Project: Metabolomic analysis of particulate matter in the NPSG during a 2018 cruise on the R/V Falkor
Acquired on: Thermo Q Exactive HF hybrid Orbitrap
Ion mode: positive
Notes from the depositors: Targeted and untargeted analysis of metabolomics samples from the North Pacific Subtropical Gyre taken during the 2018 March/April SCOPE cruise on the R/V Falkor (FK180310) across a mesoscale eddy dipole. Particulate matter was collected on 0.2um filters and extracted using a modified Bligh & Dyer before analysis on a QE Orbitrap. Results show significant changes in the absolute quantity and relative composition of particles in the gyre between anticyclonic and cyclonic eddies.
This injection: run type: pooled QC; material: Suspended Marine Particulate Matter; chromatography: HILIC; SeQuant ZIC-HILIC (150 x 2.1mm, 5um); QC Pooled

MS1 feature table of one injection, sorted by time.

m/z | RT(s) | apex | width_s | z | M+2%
350.217 | 614 | 1.4e5 | 215 | - | -
86.061 | 614 | 1.3e5 | 67 | - | -
334.222 | 614 | 1.0e5 | 59 | - | -
274.165 | 614 | 1.0e5 | 179 | - | -
187.144 | 614 | 5.4e4 | 69 | - | -
422.275 | 614 | 5.3e4 | 20 | - | -
124.004 | 615 | 2.4e5 | 213 | - | -
244.935 | 615 | 9.2e4 | 66 | - | -
267.977 | 615 | 6.9e4 | 137 | - | -
251.128 | 615 | 6.1e4 | 69 | - | -
112.087 | 615 | 6.1e4 | 10 | - | -
87.056 | 615 | 5.2e4 | 15 | - | -
231.123 | 615 | 4.3e4 | 9 | - | -
259.118 | 615 | 4.2e4 | 17 | - | -
260.186 | 615 | 4.2e4 | 8 | - | -
222.024 | 615 | 4.0e4 | 6 | - | -
154.948 | 615 | 3.9e4 | 5 | - | -
219.989 | 616 | 1.3e5 | 199 | - | -
99.081 | 616 | 1.2e5 | 327 | - | -
173.081 | 616 | 6.1e4 | 241 | - | -
161.096 | 616 | 5.9e4 | 313 | - | -
167.143 | 616 | 4.4e4 | 26 | - | -
236.149 | 616 | 4.0e4 | 8 | - | -
331.175 | 616 | 3.4e4 | 5 | - | -
158.165 | 617 | 5.6e4 | 205 | - | -
192.102 | 618 | 4.2e4 | 10 | - | -
106.038 | 618 | 3.4e4 | 9 | - | -
113.060 | 618 | 2.2e5 | 517 | - | -
88.040 | 618 | 6.1e4 | 48 | - | -
83.086 | 618 | 3.5e4 | 10 | - | -
142.123 | 620 | 3.6e4 | 20 | - | -
84.056 | 621 | 5.2e4 | 23 | - | -
226.107 | 621 | 4.3e4 | 5 | - | -
325.202 | 621 | 4.2e4 | 26 | - | -
149.133 | 621 | 3.5e4 | 9 | - | -
118.062 | 622 | 9.1e4 | 10 | - | -
89.108 | 622 | 5.1e4 | 112 | - | -
76.040 | 623 | 2.3e5 | 14 | - | -
106.050 | 623 | 8.8e4 | 14 | - | -
178.123 | 623 | 5.7e4 | 196 | - | -
128.071 | 623 | 5.5e4 | 214 | - | -
173.117 | 623 | 4.4e4 | 20 | - | -
136.076 | 623 | 3.8e4 | 5 | - | -
105.954 | 623 | 3.6e4 | 13 | - | -
180.062 | 624 | 1.5e5 | 14 | - | -
276.144 | 624 | 1.3e5 | 168 | - | -
396.970 | 624 | 6.0e4 | 181 | - | -
341.196 | 624 | 6.0e4 | 166 | - | -
238.052 | 624 | 5.5e4 | 5 | - | -
229.107 | 624 | 5.5e4 | 90 | - | -
297.170 | 624 | 5.3e4 | 26 | - | -
113.096 | 624 | 4.9e4 | 61 | - | -
299.149 | 624 | 4.5e4 | 24 | - | -
96.045 | 624 | 4.4e4 | 4 | - | -
337.205 | 624 | 4.2e4 | 27 | - | -
297.050 | 625 | 8.7e4 | 125 | - | -
311.185 | 625 | 6.0e4 | 46 | - | -
285.030 | 625 | 5.4e4 | 71 | - | -
153.102 | 625 | 4.1e4 | 11 | - | -
228.131 | 625 | 3.9e4 | 17 | - | -
103.956 | 626 | 9.4e4 | 681 | - | -
183.138 | 627 | 5.4e4 | 29 | - | -
143.154 | 627 | 5.0e4 | 51 | - | -
310.186 | 627 | 4.0e4 | 15 | - | -
450.270 | 627 | 3.8e4 | 7 | - | -
152.047 | 627 | 3.4e4 | 7 | - | -
207.102 | 628 | 3.7e4 | 12 | - | -
218.103 | 628 | 4.5e4 | 43 | - | -
260.186 | 629 | 3.4e4 | 5 | - | -
322.186 | 630 | 1.3e5 | 219 | - | -
168.102 | 630 | 6.8e4 | 222 | - | -
185.154 | 630 | 4.6e4 | 30 | - | -
251.164 | 630 | 4.2e4 | 15 | - | -
192.102 | 630 | 4.1e4 | 5 | - | -
63.064 | 631 | 1.5e5 | 115 | - | -
390.212 | 631 | 5.1e4 | 16 | - | -
152.082 | 631 | 5.0e4 | 26 | - | -
242.020 | 631 | 4.5e4 | 22 | - | -
167.143 | 631 | 4.2e4 | 10 | - | -
107.050 | 631 | 3.1e4 | 5 | - | -
221.023 | 632 | 1.7e5 | 200 | - | -
283.283 | 632 | 6.4e4 | 122 | - | -
418.244 | 632 | 5.0e4 | 74 | - | -
241.004 | 632 | 4.5e4 | 12 | - | -
100.087 | 632 | 4.3e4 | 19 | - | -
143.107 | 632 | 4.1e4 | 13 | - | -
151.112 | 633 | 1.1e5 | 457 | - | -
154.123 | 633 | 5.8e4 | 87 | - | -
404.264 | 633 | 5.0e4 | 33 | - | -
313.143 | 633 | 5.0e4 | 15 | - | -
183.034 | 633 | 4.5e4 | 22 | - | -
115.557 | 633 | 3.9e4 | 8 | - | -
140.107 | 633 | 3.6e4 | 11 | - | -
95.050 | 634 | 1.0e5 | 29 | - | -
269.175 | 634 | 5.7e4 | 252 | - | -
166.098 | 634 | 5.6e4 | 184 | - | -
253.180 | 634 | 4.7e4 | 54 | - | -
179.054 | 634 | 4.5e4 | 35 | - | -
108.081 | 634 | 4.3e4 | 188 | - | -
337.205 | 634 | 4.0e4 | 14 | - | -
